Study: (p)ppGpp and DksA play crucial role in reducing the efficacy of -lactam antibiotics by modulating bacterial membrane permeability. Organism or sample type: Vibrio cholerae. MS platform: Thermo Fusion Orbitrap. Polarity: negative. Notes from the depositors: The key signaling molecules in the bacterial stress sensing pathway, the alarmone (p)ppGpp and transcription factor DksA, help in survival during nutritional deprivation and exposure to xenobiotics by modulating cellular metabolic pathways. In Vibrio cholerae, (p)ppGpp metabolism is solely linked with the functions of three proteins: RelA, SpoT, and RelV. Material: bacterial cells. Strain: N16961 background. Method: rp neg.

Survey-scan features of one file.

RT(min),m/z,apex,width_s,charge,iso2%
4.95,730.2444,2.8e4,7,-,-
4.95,259.8163,2.2e4,41,-,-
4.95,315.8335,2.2e4,35,-,-
4.95,197.8079,2.2e4,7,-,-
4.95,163.0378,1.6e4,7,-,-
4.95,195.8109,1.6e4,9,-,-
4.95,90.9926,1.5e4,19,-,-
4.95,299.1227,1.5e4,7,-,-
4.95,168.8362,1.4e4,110,-,-
4.95,191.8550,1.1e4,37,-,-
4.95,158.8466,7.6e3,19,-,-
4.95,161.8756,5.2e3,58,-,-
4.95,174.8286,4.8e3,27,-,-
4.95,223.9629,4.0e3,57,-,-
4.95,125.0242,3.8e3,19,-,-
4.95,217.8502,3.3e3,16,-,-
4.95,138.9067,2.6e3,18,-,-
4.98,245.1144,2.1e4,7,-,-
4.98,197.8522,8.1e3,14,-,-
4.98,195.8552,5.4e3,74,-,-
4.98,112.0038,3.4e3,57,-,-
4.98,169.0505,3.3e3,32,-,-
4.98,101.9336,3.2e3,27,-,-
4.98,282.8412,3.0e3,11,-,-
5.01,187.0611,1.6e4,9,-,-
5.01,231.0446,8.0e3,7,-,-
5.01,222.9501,4.1e3,41,-,-
5.04,316.1516,2.9e4,11,-,-
5.04,258.9160,2.6e4,332,-,-
5.04,330.1673,2.5e4,11,-,-
5.04,298.1773,1.0e4,7,-,-
5.04,123.0086,8.4e3,246,-,-
5.04,208.9363,6.0e3,7,-,-
5.07,191.9306,5.1e3,37,-,-
5.07,365.8837,5.1e3,41,-,-
5.07,156.0665,3.0e3,28,-,-
5.07,189.8706,3.0e3,25,-,-
5.10,454.0318,1.6e4,9,2,-
5.10,90.7736,5.1e3,18,-,-
5.10,140.0351,3.9e3,35,-,-
5.10,148.9389,3.6e3,21,-,-
5.10,176.9603,3.4e3,35,-,-
5.13,325.0924,2.8e4,5,-,-
5.13,362.0688,2.4e4,5,-,-
5.13,323.0887,1.1e4,9,-,-
5.13,162.9398,4.5e3,78,-,-
5.13,146.0457,3.4e3,11,-,-
5.13,155.0348,3.1e3,16,-,-
5.16,82.9717,3.3e4,27,-,-
5.16,579.7447,9.7e3,9,-,-
5.16,229.9373,4.2e3,19,-,-
5.18,234.0055,2.4e4,7,-,-
5.18,306.9377,1.9e4,179,-,-
5.18,356.9201,3.6e3,27,-,-
5.21,330.2037,1.1e4,16,-,-
5.21,146.0538,3.7e3,25,-,-
5.21,227.9668,3.4e3,19,-,-
5.24,431.2150,1.5e4,11,-,-
5.24,134.8660,1.3e4,165,-,-
5.24,136.8630,1.1e4,25,-,-
5.24,91.2350,6.5e3,16,-,-
5.24,128.8779,5.1e3,28,-,-
5.24,193.0353,5.0e3,133,-,-
5.24,134.9878,4.2e3,71,-,-
5.24,179.9811,2.9e3,32,-,-
5.27,300.1930,3.4e4,5,-,-
5.27,730.2346,2.3e4,5,-,-
5.27,772.1933,2.2e4,5,-,-
5.27,144.0665,1.5e4,211,-,-
5.27,783.3162,1.2e4,12,2,-
5.27,794.1745,9.2e3,5,-,-
5.27,131.9441,3.6e3,19,-,-
5.27,282.9409,3.3e3,21,-,-
5.27,127.0011,3.1e3,18,-,-
5.27,286.9085,3.0e3,20,-,-
5.30,403.5558,9.4e3,21,-,-
5.30,279.8569,7.5e3,55,-,-
5.30,488.8287,2.8e3,21,-,-
5.33,207.9761,5.2e3,117,-,-
5.33,511.8530,4.6e3,129,-,-
5.33,412.8989,3.9e3,11,-,-
5.36,289.8857,7.5e3,124,-,-
5.36,151.0399,4.1e3,39,-,-
5.36,456.8616,4.1e3,14,-,-
5.36,524.8490,3.7e3,12,-,-
5.36,296.9491,3.0e3,16,-,-
5.36,313.8807,2.9e3,46,-,-
5.39,292.1305,1.1e4,11,-,-
5.39,356.1830,8.3e3,9,-,-
5.39,148.0614,7.0e3,46,-,-
5.39,76.0119,5.4e3,14,-,-
5.39,146.0457,4.3e3,27,-,-
5.39,495.1017,4.0e3,9,-,-
5.39,193.9519,3.9e3,11,-,-
5.42,339.0577,1.8e4,5,-,-
5.42,196.9439,5.2e3,71,-,-
5.42,259.0227,4.2e3,28,-,-
5.42,111.0086,4.1e3,16,-,-
5.42,400.9096,3.3e3,27,-,-
5.42,254.9899,2.8e3,19,-,-
5.45,91.0141,1.9e4,35,-,-
5.45,349.0130,6.7e3,14,-,-
5.45,307.8959,4.5e3,48,-,-
5.45,292.9090,4.4e3,32,-,-
5.45,146.9875,3.5e3,14,-,-
5.48,174.8284,5.6e3,37,-,-
5.48,367.0521,4.6e3,16,-,-
5.51,130.9440,2.6e4,97,-,-
5.51,161.0818,1.2e4,7,-,-
5.51,387.1887,7.7e3,9,-,-
5.51,219.0875,6.6e3,11,-,-
5.51,384.0423,6.3e3,25,-,-
5.51,153.8998,4.6e3,98,-,-
5.51,112.0402,4.1e3,18,-,-
5.51,257.9549,3.1e3,16,-,-
5.54,748.1951,3.4e4,9,1,-
5.54,770.1779,1.3e4,7,-,-
5.54,346.1621,1.2e4,11,-,-
5.54,198.9364,4.8e3,112,-,-
5.54,599.8711,3.9e3,21,-,-
5.54,342.9479,3.8e3,18,-,-
5.54,367.0037,3.6e3,12,-,-
5.54,176.9602,3.5e3,12,-,-
5.54,167.8366,3.4e3,14,-,-
5.54,187.8736,3.4e3,18,-,-
5.54,320.9040,3.4e3,28,-,-
5.57,547.5654,2.0e4,9,2,-
5.57,558.0548,1.9e4,7,-,-
5.57,316.1515,1.2e4,5,-,-
5.57,328.1880,4.6e3,11,-,-
5.57,169.0505,4.2e3,23,-,-
5.57,177.0404,4.0e3,16,-,-
5.57,164.0352,3.3e3,14,-,-
5.60,90.9953,1.4e4,51,-,-
5.60,730.2446,7.7e3,9,-,-
5.60,209.9190,6.3e3,190,-,-
5.60,119.9074,5.0e3,92,-,-
5.60,68.9955,4.6e3,53,-,-
5.60,166.8331,2.8e3,16,-,-
5.60,235.9088,2.6e3,23,-,-
5.63,818.8352,2.9e4,9,-,-
5.63,183.0299,1.7e4,7,-,-
5.63,196.0050,1.0e4,9,-,-
5.63,172.0073,9.9e3,11,-,-
5.63,772.1788,6.9e3,7,-,-
5.63,191.9302,5.1e3,96,-,-
5.63,385.8737,3.3e3,21,-,-
5.63,212.9952,3.3e3,9,-,-
5.63,524.8488,3.2e3,11,-,-
5.63,88.0120,3.2e3,23,-,-
5.66,229.0289,3.2e4,9,-,-
5.66,293.1146,2.4e4,5,-,-
5.66,330.1672,1.0e4,9,-,-
5.66,460.8559,5.5e3,112,-,-
5.66,101.9408,4.7e3,60,-,-
5.66,124.0402,4.3e3,110,-,-
5.66,229.9374,4.1e3,37,-,-
5.66,276.9241,3.9e3,55,-,-
5.66,159.9862,3.2e3,9,-,-
5.69,360.1779,1.3e4,7,-,-
5.69,443.8656,9.6e3,43,-,-
5.69,622.1198,6.7e3,20,-,-
5.69,376.9038,5.1e3,21,-,-
5.69,150.9986,3.6e3,30,-,-
5.69,403.8787,3.1e3,27,-,-
5.69,262.9119,2.8e3,13,-,-
5.69,323.9004,2.5e3,12,-,-
5.72,136.8629,9.9e3,41,-,-
5.72,192.9934,7.8e3,122,-,-
5.72,270.9710,4.9e3,161,-,-
5.75,132.8677,3.4e4,112,-,-
5.75,116.0351,2.9e4,136,-,-
5.75,158.0822,1.6e4,229,-,-
5.75,416.8471,4.9e3,46,-,-
5.75,181.9765,3.9e3,30,-,-
5.75,159.9818,2.6e3,21,-,-
5.78,91.0144,1.9e4,20,-,-
5.78,90.9924,1.5e4,32,-,-
5.78,91.2346,8.5e3,18,-,-
5.78,222.9495,4.3e3,11,-,-
5.78,196.9441,4.2e3,41,-,-
5.78,281.8539,2.9e3,21,-,-
5.81,790.0670,3.1e4,7,-,-
5.81,298.1774,2.7e4,9,-,-
5.81,808.0773,1.8e4,7,-,-
5.81,394.5295,1.5e4,12,-,-
5.84,472.2416,8.6e3,11,-,-
5.84,312.1932,6.8e3,11,-,-
5.84,324.9428,4.0e3,25,-,-
5.84,85.0293,3.7e3,41,-,-
5.87,226.9949,2.7e4,43,-,-
5.87,146.9828,4.5e3,11,-,-
5.87,164.9474,4.1e3,55,-,-
5.87,122.8940,4.1e3,23,-,-
5.87,650.8684,4.0e3,23,-,-
5.87,200.9980,3.7e3,55,-,-
5.87,160.8436,3.6e3,27,-,-
5.87,134.9878,3.2e3,28,-,-
5.87,219.8627,2.7e3,16,-,-
5.90,348.8594,8.7e3,145,-,-
